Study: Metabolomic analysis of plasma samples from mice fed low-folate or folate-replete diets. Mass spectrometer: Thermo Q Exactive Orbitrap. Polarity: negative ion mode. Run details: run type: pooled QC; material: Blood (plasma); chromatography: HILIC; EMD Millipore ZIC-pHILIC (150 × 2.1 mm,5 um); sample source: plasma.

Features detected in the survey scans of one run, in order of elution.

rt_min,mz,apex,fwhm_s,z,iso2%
1.58,335.333,8.5e4,6,-,-
1.58,913.586,8.0e4,7,-,-
1.58,576.474,7.9e4,6,-,-
1.58,96.511,5.3e4,5,-,-
1.60,501.396,3.7e5,16,-,-
1.60,429.375,3.3e5,16,-,-
1.60,250.195,3.1e5,7,-,-
1.60,264.210,2.6e5,13,-,-
1.60,421.227,2.4e5,8,-,-
1.60,286.223,2.2e5,8,-,-
1.60,653.305,2.2e5,9,-,-
1.60,763.517,2.0e5,10,-,-
1.60,864.545,1.7e5,8,-,-
1.60,339.328,1.7e5,8,-,-
1.60,910.560,1.3e5,9,-,-
1.60,737.527,1.2e5,9,-,-
1.60,788.527,1.1e5,9,-,-
1.60,517.391,1.0e5,8,-,-
1.60,93.732,1.0e5,7,-,-
1.60,724.505,9.9e4,7,-,-
1.60,781.563,7.4e4,6,-,-
1.60,276.210,6.8e4,8,-,-
1.62,756.561,3.1e5,25,-,-
1.62,764.528,2.9e5,10,1,-
1.62,561.491,2.7e5,16,1,-
1.62,503.412,2.4e5,10,-,-
1.62,529.427,2.3e5,21,1,-
1.62,790.543,1.7e5,8,-,-
1.62,747.522,1.7e5,9,-,-
1.62,726.516,1.6e5,9,-,-
1.62,792.546,1.6e5,6,-,-
1.62,748.532,1.5e5,8,-,-
1.64,284.260,3.7e5,14,-,-
1.64,337.312,3.6e5,18,-,-
1.64,357.281,2.8e5,17,-,-
1.64,287.231,2.5e5,23,-,-
1.64,471.350,2.4e5,18,-,-
1.64,91.065,2.4e5,12,-,-
1.64,742.542,2.3e5,20,-,-
1.64,93.621,2.3e5,20,-,-
1.64,573.455,2.0e5,14,-,-
1.64,456.275,1.8e5,12,-,-
1.64,519.407,1.5e5,5,-,-
1.64,782.573,1.3e5,6,-,-
1.64,673.485,1.1e5,7,-,-
1.64,98.508,6.9e4,10,-,-
1.66,473.365,4.2e5,15,-,-
1.66,353.201,3.5e5,11,-,-
1.66,766.545,3.2e5,21,-,-
1.68,762.514,4.0e5,16,-,-
1.68,671.468,3.5e5,28,-,-
1.68,698.491,3.3e5,15,-,-
1.68,238.194,2.5e5,5,-,-
1.68,475.380,2.4e5,16,-,-
1.68,738.512,2.3e5,20,-,-
1.68,571.168,2.3e5,13,-,-
1.68,421.334,2.3e5,10,-,-
1.68,575.471,2.2e5,18,-,-
1.68,281.133,1.9e5,8,-,-
1.68,780.560,1.9e5,13,-,-
1.68,397.227,1.5e5,7,-,-
1.70,309.175,4.4e5,9,-,-
1.70,763.567,4.4e5,22,-,-
1.70,222.163,3.8e5,10,-,-
1.70,297.281,3.5e5,16,-,-
1.70,255.126,3.4e5,14,-,-
1.70,725.515,2.6e5,8,-,-
1.70,499.380,2.6e5,20,-,-
1.70,700.503,1.9e5,12,-,-
1.70,94.069,1.7e5,10,-,-
1.70,71.013,1.5e5,16,-,-
1.70,93.619,1.0e5,15,-,-
1.72,507.274,4.4e5,16,-,-
1.72,388.156,4.0e5,18,-,-
1.72,293.213,4.0e5,16,-,-
1.72,239.202,3.7e5,13,-,-
1.72,70.314,3.0e5,14,-,-
1.72,236.179,2.8e5,13,-,-
1.72,125.900,1.4e5,8,-,-
1.72,96.735,1.1e5,11,-,-
1.74,447.349,4.4e5,17,-,-
1.74,272.232,3.9e5,14,-,-
1.74,196.985,3.5e5,13,-,-
1.74,417.302,3.3e5,14,-,-
1.74,873.611,3.1e5,29,-,-
1.74,449.365,3.1e5,14,-,-
1.74,254.250,3.0e5,16,-,-
1.74,896.603,3.0e5,18,-,-
1.74,210.163,2.9e5,11,-,-
1.74,841.550,2.6e5,25,-,-
1.74,91.065,2.4e5,11,-,-
1.74,757.564,1.9e5,14,-,-
1.74,260.207,1.7e5,10,-,-
1.75,209.155,4.7e5,11,-,-
1.75,267.197,4.7e5,15,-,-
1.75,822.582,4.6e5,25,-,-
1.75,279.254,4.6e5,14,-,-
1.75,697.485,4.4e5,23,-,-
1.75,279.358,3.9e5,8,-,-
1.75,699.499,3.7e5,16,-,-
1.75,443.318,3.0e5,14,-,-
1.75,265.157,2.6e5,8,-,-
1.75,390.241,2.6e5,11,-,-
1.75,270.216,2.3e5,9,-,-
1.75,419.318,2.1e5,11,-,-
1.75,224.179,1.8e5,15,-,-
1.75,308.297,1.5e5,9,-,-
1.75,91.178,1.4e5,29,-,-
1.75,435.313,1.4e5,7,-,-
1.75,123.057,1.3e5,74,-,-
1.75,94.180,1.2e5,17,-,-
1.77,469.366,3.5e5,11,-,-
1.77,319.229,3.3e5,14,-,-
1.77,463.344,2.4e5,13,-,-
1.77,247.171,2.2e5,7,-,-
1.77,508.259,1.7e5,20,-,-
1.79,255.215,4.6e5,10,-,-
1.79,279.213,4.1e5,14,-,-
1.79,265.218,4.0e5,14,-,-
1.79,239.060,3.8e5,21,-,-
1.79,294.172,3.2e5,5,-,-
1.79,566.328,3.1e5,18,-,-
1.79,610.376,2.7e5,25,-,-
1.79,291.037,2.6e5,7,-,-
1.79,587.367,2.3e5,21,-,-
1.79,279.109,2.3e5,9,-,-
1.79,281.124,2.1e5,8,-,-
1.79,152.993,1.4e5,6,-,-
1.81,315.255,4.7e5,15,-,-
1.81,215.166,4.2e5,14,-,-
1.81,367.287,4.2e5,17,-,-
1.81,223.029,3.8e5,13,-,-
1.81,227.166,2.8e5,11,-,-
1.81,571.347,1.9e5,14,-,-
1.81,764.567,1.9e5,23,-,-
1.81,236.106,1.5e5,16,-,-
1.83,223.135,4.0e5,11,-,-
1.83,269.140,3.3e5,11,-,-
1.83,507.253,2.6e5,15,-,-
1.83,170.119,2.4e5,20,-,-
1.83,315.275,2.2e5,10,-,-
1.83,328.214,1.9e5,8,-,-
1.83,598.375,1.5e5,15,-,-
1.83,439.274,1.4e5,21,-,-
1.85,312.255,4.6e5,17,-,-
1.85,211.171,4.2e5,10,-,-
1.85,492.310,4.0e5,18,-,-
1.85,209.119,3.8e5,9,-,-
1.85,332.037,3.4e5,6,-,-
1.85,550.316,2.6e5,20,-,-
1.85,265.181,2.4e5,14,-,-
1.85,389.271,2.3e5,18,-,-
1.85,358.225,2.2e5,10,-,-
1.85,207.140,2.2e5,7,-,-
1.85,465.283,1.9e5,23,-,-
1.85,340.214,1.5e5,14,-,-
1.85,181.124,1.5e5,11,-,-
1.85,489.282,1.3e5,18,-,-
1.87,520.342,4.8e5,23,-,-
1.87,928.574,4.0e5,14,-,-
1.87,252.161,3.0e5,9,-,-
1.87,930.587,2.6e5,15,-,-
1.87,266.140,2.5e5,10,-,-
1.87,725.516,2.0e5,13,-,-
1.87,429.302,1.6e5,10,-,-
1.87,115.040,1.3e5,16,-,-
1.87,498.263,1.2e5,17,-,-
1.89,250.145,4.5e5,9,-,-
1.89,570.344,3.8e5,22,-,-
1.89,608.358,3.5e5,20,-,-
1.89,496.277,2.4e5,11,-,-
1.89,251.130,2.3e5,13,-,-
1.89,270.172,2.3e5,11,-,-
1.89,314.198,1.8e5,10,-,-
1.89,78.959,1.3e5,17,-,-
1.91,488.279,4.2e5,22,-,-
1.91,484.259,3.5e5,20,1,-
1.91,468.250,3.4e5,23,-,-
1.91,226.182,2.4e5,18,-,-
1.91,287.223,2.4e5,10,-,-
1.91,849.608,2.3e5,24,-,-
1.91,337.239,2.3e5,14,-,-
1.91,371.209,2.0e5,11,-,-
1.91,235.134,1.8e5,10,-,-
1.91,261.008,1.8e5,6,-,-
1.91,954.589,1.7e5,12,-,-
1.91,286.239,1.6e5,9,-,-
1.91,326.235,1.6e5,14,-,-
1.91,540.331,1.6e5,18,-,-
1.91,542.309,1.5e5,17,-,-
1.91,568.365,1.1e5,12,-,-
1.93,458.240,4.1e5,22,-,-
1.93,211.134,2.7e5,13,-,-
1.93,179.092,2.6e5,13,-,-
1.93,952.575,2.4e5,12,-,-
1.93,419.258,2.4e5,24,-,-
1.93,365.141,1.9e5,10,-,-
1.93,455.220,1.5e5,23,-,-
1.93,356.209,1.3e5,13,-,-
1.95,519.330,3.6e5,21,-,-
